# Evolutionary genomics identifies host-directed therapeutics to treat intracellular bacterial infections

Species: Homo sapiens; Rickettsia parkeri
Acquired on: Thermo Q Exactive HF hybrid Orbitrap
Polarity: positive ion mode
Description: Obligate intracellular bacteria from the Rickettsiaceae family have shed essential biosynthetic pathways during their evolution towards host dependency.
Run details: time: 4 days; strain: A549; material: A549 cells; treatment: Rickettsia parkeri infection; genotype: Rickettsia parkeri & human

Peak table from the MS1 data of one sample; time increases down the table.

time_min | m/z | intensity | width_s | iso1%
5.78 | 290.1708 | 1.9e6 | 7 | 13
5.78 | 134.1175 | 1.0e6 | 5 | 9
5.78 | 454.2926 | 4.8e5 | 3 | 36
5.78 | 788.5431 | 1.1e6 | 3 | 43
5.78 | 130.0862 | 4.6e5 | 5 | -
5.79 | 790.5586 | 2.1e6 | 4 | 51
5.79 | 74.0600 | 1.3e6 | 1 | -
5.79 | 83.0604 | 1.2e6 | 6 | -
5.79 | 313.1545 | 1.2e6 | 4 | 19
5.79 | 114.0913 | 9.3e5 | 3 | -
5.79 | 512.3346 | 3.5e5 | 4 | 31
5.80 | 389.2392 | 1.1e6 | 3 | 18
5.80 | 760.5119 | 4.5e5 | 4 | 55
5.80 | 173.1283 | 3.7e5 | 6 | -
5.80 | 90.0913 | 9.4e5 | 3 | -
5.80 | 345.2130 | 6.0e5 | 8 | 17
5.80 | 440.3135 | 4.7e5 | 3 | 23
5.81 | 762.5275 | 2.3e6 | 4 | 47
5.82 | 298.1144 | 1.2e6 | 6 | 11
5.82 | 152.0566 | 6.4e5 | 6 | -
5.82 | 228.1707 | 3.6e5 | 5 | -
5.82 | 262.1106 | 3.5e5 | 5 | -
5.82 | 90.0914 | 9.9e5 | 2 | -
5.82 | 103.0614 | 9.6e5 | 5 | -
5.82 | 734.4965 | 7.9e5 | 3 | 41
5.82 | 344.2542 | 7.2e5 | 5 | 19
5.82 | 703.5747 | 6.5e5 | 5 | 44
5.82 | 358.2071 | 3.2e5 | 8 | 17
5.82 | 337.1423 | 3.1e5 | 7 | -
5.82 | 876.5593 | 2.3e5 | 3 | 36
5.83 | 274.1760 | 2.3e6 | 5 | 11
5.83 | 878.5747 | 5.2e5 | 3 | 56
5.83 | 346.1972 | 4.0e5 | 3 | 18
5.85 | 116.0706 | 6.8e5 | 4 | -
5.85 | 880.5897 | 4.3e5 | 4 | 47
5.86 | 83.0604 | 1.1e6 | 3 | -
5.86 | 240.1017 | 4.5e5 | 8 | -
5.86 | 506.2608 | 3.2e5 | 3 | -
5.86 | 317.1818 | 2.9e5 | 3 | -
5.87 | 191.1026 | 1.1e6 | 4 | 10
5.87 | 112.0505 | 6.5e5 | 19 | -
5.88 | 123.1207 | 2.5e5 | 8 | -
5.88 | 120.1019 | 2.4e6 | 8 | 6
5.88 | 102.0913 | 4.8e5 | 22 | -
5.89 | 852.5591 | 2.6e5 | 3 | 54
5.90 | 314.1807 | 3.5e5 | 9 | -
5.90 | 106.0863 | 4.3e5 | 40 | -
5.92 | 102.0550 | 5.5e5 | 6 | -
5.93 | 114.0913 | 1.0e6 | 3 | -
5.93 | 275.1599 | 4.8e5 | 7 | -
5.93 | 130.0498 | 3.3e5 | 6 | -
5.93 | 60.0576 | 3.0e5 | 8 | -
5.93 | 196.1611 | 2.5e5 | 7 | -
5.94 | 141.9585 | 1.7e6 | 26 | -
5.94 | 88.0869 | 1.2e6 | 2 | -
5.94 | 148.0797 | 2.8e5 | 6 | 16
5.96 | 214.1010 | 6.3e5 | 8 | -
5.97 | 172.9563 | 6.5e5 | 19 | -
5.97 | 246.1447 | 4.4e5 | 7 | -
5.97 | 272.1602 | 3.3e5 | 6 | -
5.97 | 598.2956 | 2.5e5 | 3 | 60
5.98 | 61.0398 | 1.1e6 | 12 | -
5.98 | 235.1186 | 4.4e5 | 5 | -
5.98 | 133.0429 | 2.7e5 | 4 | -
5.99 | 83.0604 | 8.7e5 | 16 | -
5.99 | 88.0757 | 8.3e5 | 28 | -
5.99 | 64.0159 | 3.4e5 | 21 | -
5.99 | 102.1277 | 1.7e6 | 7 | -
5.99 | 114.0913 | 1.1e6 | 5 | -
6.00 | 100.0757 | 2.3e6 | 9 | -
6.00 | 116.0706 | 8.1e5 | 15 | -
6.00 | 84.0444 | 7.2e5 | 3 | 7
6.00 | 327.0079 | 6.4e5 | 223 | 11
6.01 | 74.0964 | 2.4e6 | 2 | -
6.01 | 318.1810 | 6.9e5 | 4 | 14
6.02 | 77.0390 | 4.1e5 | 10 | -
6.03 | 84.0444 | 5.6e5 | 2 | -
6.03 | 267.1676 | 2.7e5 | 5 | -
6.04 | 61.0398 | 9.9e5 | 2 | -
6.04 | 205.1182 | 7.0e5 | 5 | 9
6.04 | 444.2451 | 2.7e5 | 5 | -
6.05 | 314.0915 | 5.5e5 | 10 | 11
6.05 | 122.0811 | 2.5e5 | 22 | -
6.07 | 90.0913 | 8.5e5 | 1 | -
6.07 | 60.0576 | 2.7e5 | 2 | -
6.09 | 114.0913 | 1.0e6 | 33 | -
6.09 | 260.1603 | 4.9e5 | 5 | 14
6.09 | 235.1287 | 2.4e5 | 4 | -
6.10 | 265.1545 | 9.4e5 | 6 | 16
6.10 | 274.1759 | 6.9e5 | 4 | 14
6.11 | 74.0964 | 2.5e6 | 6 | -
6.11 | 61.0398 | 9.9e5 | 22 | -
6.11 | 320.1450 | 3.2e5 | 7 | -
6.12 | 276.1076 | 2.0e6 | 7 | 13
6.12 | 298.0894 | 7.6e5 | 8 | 11
6.12 | 365.1916 | 3.6e5 | 5 | -
6.12 | 321.1655 | 2.6e5 | 6 | -
6.12 | 100.0757 | 2.3e6 | 10 | -
6.14 | 74.0964 | 2.6e6 | 2 | -
6.14 | 246.1447 | 6.3e5 | 5 | -
6.14 | 114.0662 | 5.6e5 | 17 | -
6.14 | 134.1173 | 3.3e5 | 5 | -
6.14 | 317.1817 | 3.1e5 | 7 | -
6.14 | 246.1269 | 2.3e6 | 4 | 12
6.14 | 441.3319 | 1.4e6 | 2 | 32
6.14 | 358.1719 | 8.8e5 | 2 | -
6.14 | 313.1254 | 5.8e5 | 4 | -
6.14 | 254.2226 | 2.3e5 | 26 | -
6.15 | 123.1168 | 8.6e5 | 2 | -
6.15 | 302.1959 | 6.6e5 | 2 | -
6.15 | 424.3054 | 2.7e5 | 2 | -
6.15 | 410.0390 | 2.3e5 | 10 | -
6.16 | 147.0765 | 4.7e5 | 5 | -
6.16 | 92.0495 | 3.5e5 | 4 | -
6.16 | 400.0104 | 3.0e5 | 7 | -
6.16 | 149.1170 | 2.6e5 | 3 | -
6.17 | 514.2869 | 1.6e6 | 3 | 27
6.18 | 318.1810 | 9.0e5 | 4 | -
6.18 | 443.2496 | 6.0e5 | 3 | -
6.18 | 216.0945 | 4.2e5 | 35 | -
6.18 | 141.0866 | 4.0e5 | 7 | -
6.18 | 106.0289 | 3.5e5 | 7 | -
6.19 | 94.0651 | 1.9e6 | 7 | -
6.19 | 93.0575 | 1.1e6 | 7 | -
6.19 | 120.1018 | 5.3e5 | 6 | -
6.19 | 116.0818 | 4.7e5 | 4 | -
6.19 | 195.1571 | 3.1e5 | 85 | -
6.19 | 124.0586 | 2.4e5 | 77 | -
6.20 | 136.6209 | 7.1e5 | 2 | -
6.20 | 137.5228 | 6.8e5 | 2 | -
6.20 | 214.1013 | 6.8e5 | 20 | -
6.20 | 485.3578 | 6.2e5 | 2 | -
6.20 | 80.0494 | 4.6e5 | 6 | -
6.21 | 441.3319 | 1.1e6 | 3 | -
6.21 | 135.1015 | 7.7e5 | 38 | -
6.21 | 224.2006 | 3.2e5 | 30 | -
6.21 | 211.1328 | 2.5e5 | 23 | -
6.22 | 95.0491 | 4.5e5 | 6 | -
6.22 | 214.0319 | 2.6e5 | 9 | -
6.23 | 137.1010 | 1.5e6 | 3 | -
6.24 | 397.3056 | 3.7e5 | 2 | -
6.24 | 202.1224 | 2.4e5 | 11 | -
6.25 | 100.0756 | 2.2e6 | 2 | -
6.25 | 146.1651 | 9.2e5 | 5 | -
6.25 | 273.1375 | 2.5e5 | 2 | -
6.25 | 214.0769 | 5.5e5 | 3 | -
6.25 | 233.1118 | 5.3e5 | 90 | -
6.26 | 61.0528 | 1.9e6 | 5 | -
6.27 | 76.0756 | 1.3e6 | 1 | -
6.27 | 255.2177 | 3.4e5 | 4 | -
6.27 | 350.2073 | 6.9e5 | 3 | 26
6.28 | 369.0125 | 2.7e5 | 13 | -
6.29 | 60.0639 | 7.0e5 | 16 | -
6.29 | 85.0284 | 5.0e5 | 4 | -
6.29 | 219.1363 | 4.4e5 | 4 | -
6.29 | 253.1280 | 3.8e5 | 5 | -
6.29 | 275.1098 | 2.5e5 | 5 | -
6.29 | 270.1545 | 6.0e5 | 6 | -
6.29 | 212.0740 | 4.0e5 | 89 | -
6.30 | 100.0757 | 2.2e6 | 3 | 7
6.30 | 214.0774 | 5.6e5 | 32 | -
6.31 | 119.0685 | 4.4e5 | 17 | -
6.31 | 77.0390 | 3.6e5 | 5 | -
6.31 | 537.1686 | 1.8e6 | 7 | 24
6.31 | 263.1422 | 1.0e6 | 4 | 11
6.32 | 559.1505 | 1.0e6 | 7 | 21
6.32 | 232.1290 | 4.6e5 | 4 | -
6.33 | 74.0964 | 2.1e6 | 2 | -
6.33 | 307.0437 | 2.0e6 | 7 | 13
6.33 | 314.1458 | 5.3e5 | 8 | 23
6.33 | 138.0428 | 4.7e5 | 9 | -
6.33 | 300.1301 | 3.0e5 | 5 | -
6.33 | 575.1246 | 3.0e5 | 6 | 20
6.33 | 327.1408 | 2.6e5 | 7 | -
6.33 | 313.1254 | 1.5e6 | 6 | 10
6.33 | 283.1763 | 1.1e6 | 5 | 13
6.33 | 110.0713 | 8.6e5 | 6 | -
6.33 | 412.2093 | 6.4e5 | 7 | 21
6.33 | 453.2820 | 2.5e5 | 5 | 26
6.34 | 60.0557 | 2.3e6 | 4 | -
6.34 | 160.0828 | 3.2e5 | 4 | -
6.34 | 251.1853 | 2.8e5 | 20 | -
6.35 | 234.1448 | 2.8e5 | 4 | -
6.35 | 196.1589 | 2.4e5 | 6 | -
6.36 | 204.0979 | 2.7e5 | 3 | -
6.36 | 248.1604 | 2.4e5 | 6 | -
6.36 | 134.0811 | 2.3e5 | 18 | -
6.36 | 90.0550 | 9.5e5 | 4 | -
6.36 | 177.0869 | 5.0e5 | 8 | -
6.36 | 328.2229 | 4.1e5 | 7 | -
6.37 | 225.0845 | 2.7e6 | 5 | 9
6.37 | 215.0483 | 1.5e6 | 10 | 10
6.37 | 297.1266 | 1.0e6 | 5 | 17
6.37 | 136.0618 | 7.5e5 | 8 | -
6.37 | 304.1654 | 7.0e5 | 3 | 21
6.37 | 241.0585 | 6.0e5 | 5 | 9
6.37 | 114.0550 | 5.3e5 | 9 | -
6.37 | 234.0970 | 3.0e5 | 19 | -
6.37 | 328.0041 | 2.9e5 | 7 | -
6.38 | 187.0535 | 1.0e6 | 10 | -
